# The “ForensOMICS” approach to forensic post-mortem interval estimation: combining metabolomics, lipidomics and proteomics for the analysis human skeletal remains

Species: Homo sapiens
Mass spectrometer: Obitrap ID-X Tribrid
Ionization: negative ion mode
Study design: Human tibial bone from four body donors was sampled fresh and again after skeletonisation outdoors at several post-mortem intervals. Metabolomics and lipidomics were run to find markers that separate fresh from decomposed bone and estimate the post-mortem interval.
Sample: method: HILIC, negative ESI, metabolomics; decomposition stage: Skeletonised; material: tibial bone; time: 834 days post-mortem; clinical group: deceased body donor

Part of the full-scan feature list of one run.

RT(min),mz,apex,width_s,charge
8.62,811.568,3.7e4,6,-
8.62,751.605,2.9e4,7,-
8.63,645.617,8.6e4,6,1
8.63,652.542,7.6e4,5,-
8.63,750.532,5.2e4,4,1
8.64,653.545,1.2e5,6,1
8.64,677.617,2.9e4,9,-
8.64,992.637,2.7e4,6,-
8.65,949.730,3.7e4,14,-
8.65,687.428,3.0e4,13,-
8.65,607.325,2.8e4,36,-
8.66,668.464,4.9e4,5,1
8.66,769.253,4.6e4,5,-
8.66,923.713,2.5e4,9,1
8.67,356.279,1.3e5,5,1
8.67,499.414,2.6e4,3,-
8.67,417.285,2.4e4,31,-
8.68,866.646,8.2e4,5,-
8.68,695.483,2.8e4,5,1
8.68,534.282,2.7e4,38,-
8.69,688.586,8.7e4,9,-
8.70,678.558,4.7e4,13,-
8.71,733.589,8.0e4,5,1
8.71,770.568,5.3e4,5,1
8.71,944.662,5.2e4,5,-
8.71,679.561,5.0e4,9,-
8.71,1101.873,2.6e4,9,-
8.71,637.322,2.6e4,17,-
8.71,830.579,2.4e4,4,-
8.72,784.587,9.5e4,5,1
8.72,670.596,9.1e4,6,1
8.73,591.534,1.2e5,6,1
8.73,561.303,2.7e4,14,-
8.73,911.642,2.6e4,6,-
8.73,881.664,2.5e4,5,-
8.73,601.376,2.5e4,86,-
8.74,813.588,3.4e4,5,-
8.75,494.203,3.8e4,4,-
8.76,565.518,9.6e4,5,1
8.76,643.374,5.8e4,39,-
8.76,975.737,4.9e4,10,1
8.76,879.553,3.0e4,19,-
8.76,637.537,2.9e4,4,-
8.76,494.834,2.5e4,33,-
8.76,921.597,2.5e4,48,-
8.77,1159.726,2.5e4,3,-
8.77,364.876,2.4e4,20,-
8.78,846.621,6.7e4,5,1
8.78,642.565,6.7e4,5,1
8.78,611.523,4.0e4,5,-
8.78,632.537,3.9e4,4,-
8.78,703.562,3.3e4,4,-
8.78,739.535,2.9e4,16,-
8.78,713.591,2.6e4,4,-
8.79,914.604,3.2e4,27,-
8.79,732.589,2.8e4,7,-
8.79,698.795,2.6e4,10,-
8.79,512.876,2.6e4,19,-
8.80,698.584,1.0e5,5,-
8.80,751.408,5.5e4,43,-
8.80,725.603,4.5e4,6,-
8.80,700.583,3.6e4,6,1
8.80,742.618,3.5e4,6,-
8.81,708.612,1.2e5,5,1
8.81,624.555,8.1e4,6,1
8.81,614.526,6.1e4,6,1
8.82,743.581,6.9e4,6,-
8.82,872.680,4.1e4,7,1
8.82,842.566,2.5e4,9,-
8.83,629.545,1.2e5,5,1
8.83,974.730,5.2e4,11,-
8.83,708.824,4.5e4,22,-
8.83,680.543,3.8e4,3,-
8.83,702.579,2.6e4,5,-
8.84,682.597,1.2e5,6,-
8.84,846.665,1.1e5,6,1
8.84,672.568,7.2e4,6,-
8.84,699.587,5.4e4,9,-
8.84,726.532,4.9e4,5,-
8.84,630.807,2.8e4,17,-
8.84,859.578,2.8e4,20,-
8.84,1084.708,7.4e4,4,1
8.84,712.607,3.0e4,7,-
8.85,626.545,4.9e4,4,1
8.85,1006.693,4.7e4,4,1
8.85,705.534,2.5e4,4,-
8.86,599.527,8.7e4,5,1
8.86,673.571,5.4e4,6,1
8.86,841.472,3.7e4,19,-
8.86,651.368,2.6e4,60,-
8.87,656.581,1.2e5,5,1
8.87,646.552,7.7e4,5,1
8.87,683.600,4.0e4,6,-
8.89,1058.693,5.3e4,5,1
8.89,980.676,3.9e4,6,1
8.89,636.820,3.1e4,15,2
8.90,988.789,3.1e4,20,-
8.90,852.602,2.9e4,14,-
8.91,894.651,3.0e4,30,-
8.92,638.570,2.8e4,8,-
8.93,614.526,1.1e5,6,1
8.93,641.545,4.3e4,4,1
8.93,676.563,4.0e4,3,-
8.93,594.835,2.5e4,9,-
8.94,519.389,5.2e4,96,-
8.94,644.379,4.6e4,10,-
8.94,881.664,4.1e4,7,1
8.94,832.450,4.0e4,14,-
8.94,958.678,3.7e4,5,-
8.94,765.455,3.7e4,53,-
8.94,739.535,3.3e4,6,-
8.94,870.630,2.8e4,21,-
8.94,744.632,2.6e4,3,-
8.94,661.399,2.4e4,31,-
8.95,658.552,1.2e5,5,1
8.95,686.591,6.9e4,5,1
8.95,685.571,3.2e4,5,-
8.95,859.578,2.4e4,12,-
8.96,847.643,1.0e5,6,1
8.96,987.629,9.9e4,6,1
8.96,1061.633,9.4e4,5,1
8.96,1055.616,9.0e4,5,1
8.96,915.629,7.0e4,6,1
8.96,1123.603,4.5e4,5,1
8.96,1129.620,4.3e4,5,-
8.96,654.565,3.4e4,5,-
8.96,1051.605,3.4e4,7,1
8.96,874.661,2.9e4,6,-
8.97,676.586,5.2e4,9,1
8.97,983.617,4.0e4,6,1
8.98,876.674,7.3e4,5,-
8.98,797.648,6.4e4,4,1
8.98,1191.590,3.9e4,5,-
8.98,850.644,3.6e4,5,-
8.99,994.649,1.2e5,5,1
8.99,761.570,1.2e5,5,1
8.99,612.555,7.2e4,5,-
8.99,733.558,4.5e4,6,-
8.99,666.558,3.6e4,7,1
8.99,790.403,3.2e4,12,-
8.99,909.636,3.0e4,3,-
8.99,697.408,2.7e4,25,-
8.99,1044.699,2.5e4,9,-
8.99,845.634,2.4e4,12,-
9.00,863.768,1.2e5,6,1
9.00,765.622,7.3e4,5,1
9.00,713.413,5.8e4,69,-
9.00,972.658,5.7e4,9,-
9.00,691.390,5.4e4,5,1
9.00,858.573,4.2e4,26,-
9.00,734.564,4.1e4,6,-
9.00,1056.732,3.4e4,4,1
9.00,931.614,3.1e4,12,1
9.00,469.127,2.4e4,25,-
9.01,1159.723,5.4e4,7,1
9.01,849.643,5.3e4,7,-
9.01,650.570,4.9e4,4,1
9.01,890.618,2.8e4,5,-
9.01,640.542,2.6e4,5,-
9.02,769.621,8.2e4,5,1
9.02,1029.601,6.4e4,5,1
9.02,771.631,5.3e4,5,1
9.02,957.601,3.7e4,4,1
9.02,891.613,2.9e4,5,-
9.02,1101.873,2.6e4,12,-
9.03,821.628,1.0e5,5,-
9.03,1035.617,8.9e4,5,1
9.03,551.539,6.9e4,6,1
9.03,945.640,4.3e4,9,1
9.03,1097.589,3.5e4,5,1
9.03,1103.604,3.4e4,5,-
9.03,703.444,2.9e4,28,-
9.03,519.476,2.9e4,4,-
9.04,961.613,8.5e4,5,1
9.04,889.614,4.9e4,7,-
9.04,577.554,4.4e4,11,-
9.04,883.687,2.6e4,6,-
9.05,757.545,2.7e4,27,-
9.06,747.604,3.6e4,6,-
9.06,659.632,2.9e4,5,-
9.07,684.612,6.4e4,5,1
9.07,746.519,6.4e4,5,1
9.07,729.623,2.7e4,5,-
9.07,799.605,2.7e4,4,-
9.07,626.571,2.4e4,5,-
9.08,700.607,8.0e4,5,1
9.09,690.578,5.2e4,5,1
9.09,838.614,3.8e4,8,-
9.09,887.460,2.8e4,7,-
9.09,377.294,2.6e4,29,-
9.10,951.746,8.7e4,8,1
9.10,529.460,8.1e4,6,1
9.10,477.342,2.7e4,19,-
9.10,583.882,2.6e4,33,-
9.10,771.669,5.0e4,5,1
9.12,656.581,5.6e4,6,1
9.12,758.649,3.6e4,5,1
9.13,894.677,6.6e4,4,1
9.13,785.649,5.5e4,5,1
9.13,646.552,5.0e4,5,1
9.13,370.159,3.1e4,30,-
9.14,674.394,4.0e4,6,-
9.16,628.871,4.7e4,62,-
9.17,844.638,1.1e5,6,1
9.17,922.657,5.5e4,4,1
9.17,594.835,2.7e4,44,-
9.18,871.687,6.6e4,6,1
9.18,686.583,4.1e4,4,1
9.18,757.545,2.6e4,16,-
9.18,500.848,2.6e4,26,-
9.19,890.690,7.2e4,5,1
9.19,1036.748,4.1e4,5,-
9.19,1011.686,3.6e4,5,-
9.19,626.570,2.8e4,4,-
9.20,860.689,8.3e4,5,1
9.20,696.612,7.0e4,5,1
9.20,991.639,2.7e4,10,-
9.21,1004.721,5.0e4,5,1
9.21,894.649,3.5e4,9,-
9.21,944.621,3.0e4,13,-
9.22,896.642,6.5e4,5,1
9.23,762.454,1.0e5,85,1
9.23,716.594,9.6e4,9,-
9.23,600.374,4.9e4,51,-
9.23,910.681,3.8e4,13,-
9.23,670.597,3.4e4,4,-
9.23,964.629,3.3e4,6,-
9.23,1059.826,2.9e4,26,-
9.23,670.552,2.8e4,5,1
9.23,714.841,2.6e4,21,-
9.23,698.795,2.4e4,22,-
9.24,726.623,1.2e5,9,1
9.24,997.673,9.6e4,7,1
9.24,874.610,8.0e4,15,-
9.24,731.613,6.7e4,8,-
9.24,673.392,6.6e4,74,-
9.24,840.470,6.0e4,13,-
9.24,887.462,2.9e4,17,-
9.24,652.586,2.6e4,3,-
9.25,833.671,1.1e5,5,1
9.25,977.761,7.4e4,15,1
9.25,828.593,3.3e4,16,1
9.25,700.411,3.2e4,34,-
9.25,673.648,3.1e4,4,-
9.25,901.659,2.9e4,3,-
9.25,734.584,2.9e4,11,-
9.26,787.664,5.7e4,5,1
9.26,789.474,4.3e4,20,-
9.27,717.597,1.3e5,6,1
9.27,674.489,3.4e4,4,-
9.27,732.616,3.1e4,7,-
9.28,706.557,1.3e5,5,1
9.28,768.594,1.3e5,5,1
9.28,814.584,4.5e4,5,1
9.28,739.619,3.0e4,7,-
9.28,598.853,2.4e4,66,-
9.29,782.610,6.8e4,8,1
9.29,1002.761,6.6e4,6,1
9.29,640.623,5.4e4,5,-
9.29,677.582,5.2e4,4,-
9.29,672.492,3.2e4,5,-
9.30,654.601,7.8e4,5,-
9.30,668.617,5.4e4,7,1
9.30,729.613,4.6e4,6,1
9.30,726.521,3.8e4,5,-
9.30,724.522,3.4e4,6,1
9.30,464.877,2.8e4,29,-
9.30,739.536,2.7e4,13,-
9.30,820.560,2.5e4,2,-
9.30,489.285,2.4e4,32,-
9.31,867.589,2.9e4,29,-
9.31,650.571,2.5e4,5,-
9.33,704.807,2.9e4,20,-
9.34,532.864,2.7e4,39,-
9.34,686.833,2.5e4,37,-
9.35,913.660,1.2e5,6,1
9.35,732.574,9.9e4,5,-
9.35,934.709,3.9e4,3,-
9.35,833.451,2.8e4,7,-
9.35,687.428,2.4e4,6,-
9.36,778.561,1.2e5,6,1
9.36,904.706,8.7e4,5,1
9.36,981.647,4.9e4,5,1
9.36,703.597,2.6e4,3,-
9.37,531.881,2.5e4,18,-
9.38,881.661,2.9e4,14,-
9.38,832.450,2.6e4,17,-
9.39,783.644,1.3e5,4,1
9.39,668.581,9.4e4,5,1
9.39,658.555,5.6e4,5,-
9.39,890.690,4.8e4,3,-
9.39,572.342,2.6e4,7,-
9.40,810.612,4.7e4,3,-
9.40,841.618,2.9e4,5,-
9.40,938.567,2.6e4,3,-
9.40,1060.828,2.6e4,13,-
9.40,802.590,1.3e5,5,1
9.40,948.595,6.6e4,5,1
9.40,870.579,5.5e4,6,-
9.40,942.578,5.4e4,4,1
9.40,1016.581,3.1e4,3,-
9.41,1010.565,3.4e4,5,-
9.42,741.623,5.9e4,4,1
9.42,1011.687,5.2e4,6,-
9.42,883.600,3.1e4,31,-
9.43,530.887,5.1e4,2,-
9.43,524.037,4.8e4,3,-
9.43,731.594,4.2e4,5,-
9.43,453.924,2.6e4,12,-
9.44,687.664,3.1e4,4,-
9.44,561.346,2.6e4,19,-
9.46,714.840,2.7e4,25,-
9.46,500.844,2.5e4,4,-
9.46,572.430,2.4e4,2,-
9.47,796.627,2.8e4,2,-
9.47,486.880,2.4e4,28,-
9.48,696.859,3.5e4,10,-
9.49,740.638,8.5e4,5,1
9.49,874.696,3.5e4,7,-
9.49,536.882,2.4e4,3,-
9.50,702.600,1.1e5,7,1
9.50,492.897,7.9e4,260,-
9.50,730.610,5.6e4,5,-
9.51,1086.726,9.9e4,5,1
9.51,1008.709,5.8e4,5,1
9.51,657.577,4.3e4,6,-
9.51,824.611,4.2e4,7,-
9.51,778.616,3.7e4,6,-
9.51,532.864,2.7e4,11,-
9.52,1016.776,8.2e4,6,1
9.52,1061.759,8.0e4,5,1
9.52,1155.715,2.8e4,2,-
9.53,630.558,1.2e5,6,1
9.53,832.642,6.1e4,4,-
9.53,770.649,5.1e4,9,1
9.53,704.809,2.7e4,15,-
9.53,962.632,2.6e4,3,-
9.53,696.790,2.5e4,5,-
9.54,842.670,1.3e5,5,1
9.54,708.612,1.0e5,5,-
9.54,627.558,4.7e4,5,-
9.55,840.563,8.8e4,68,-
9.55,637.586,8.5e4,5,1
9.55,792.577,5.2e4,3,1
9.55,799.590,4.9e4,6,-
9.55,752.599,4.6e4,5,-
9.55,931.614,3.9e4,6,-
9.55,760.617,3.9e4,8,-
9.55,879.553,3.5e4,25,-
9.55,359.261,2.7e4,43,-
9.55,723.362,2.7e4,5,-
9.55,773.376,2.7e4,29,-
9.55,685.340,2.6e4,6,-
9.55,709.532,2.5e4,24,-
9.55,939.629,2.5e4,6,-
9.56,670.574,1.3e5,9,1
9.56,695.592,1.2e5,5,-
9.56,759.522,9.9e4,61,1
9.56,693.538,9.6e4,96,-
9.56,430.926,6.7e4,189,-
9.56,698.583,6.0e4,11,-
9.56,356.922,6.0e4,193,-
9.56,746.590,3.9e4,12,-
9.56,352.910,3.3e4,8,-
9.56,912.678,2.9e4,10,-
9.56,936.697,2.7e4,11,-
9.57,918.722,5.2e4,6,-
9.58,731.613,5.9e4,6,-
9.58,782.610,3.6e4,5,-
9.59,885.703,5.0e4,6,1
9.59,708.525,3.3e4,21,-
9.59,446.262,3.0e4,12,-
9.59,794.611,2.8e4,4,-
9.59,743.615,2.6e4,5,-
9.59,761.597,2.6e4,5,-
9.60,682.594,1.3e5,6,1
9.60,680.580,9.5e4,5,-
9.60,699.587,4.2e4,11,-
9.60,694.590,3.6e4,11,-
9.60,904.706,3.2e4,5,-
9.60,1103.875,3.1e4,7,-
9.60,488.887,2.6e4,4,-
9.61,670.551,5.0e4,3,-
9.61,720.570,4.5e4,11,-
9.61,767.572,3.2e4,14,-
9.61,668.617,2.9e4,4,-
9.62,672.568,8.8e4,5,1
9.63,630.808,3.2e4,30,-
9.63,535.384,2.6e4,11,-
9.64,1131.636,5.4e4,4,1
9.64,377.299,3.3e4,16,-
9.64,747.594,3.0e4,15,-
9.64,876.681,2.9e4,5,-
9.65,1057.633,8.5e4,5,1
9.65,1063.649,8.5e4,5,1
9.65,917.647,7.4e4,4,1
9.65,404.290,3.4e4,18,-
9.65,363.941,2.4e4,23,-
9.66,849.659,1.2e5,5,1
9.66,989.645,1.1e5,6,1
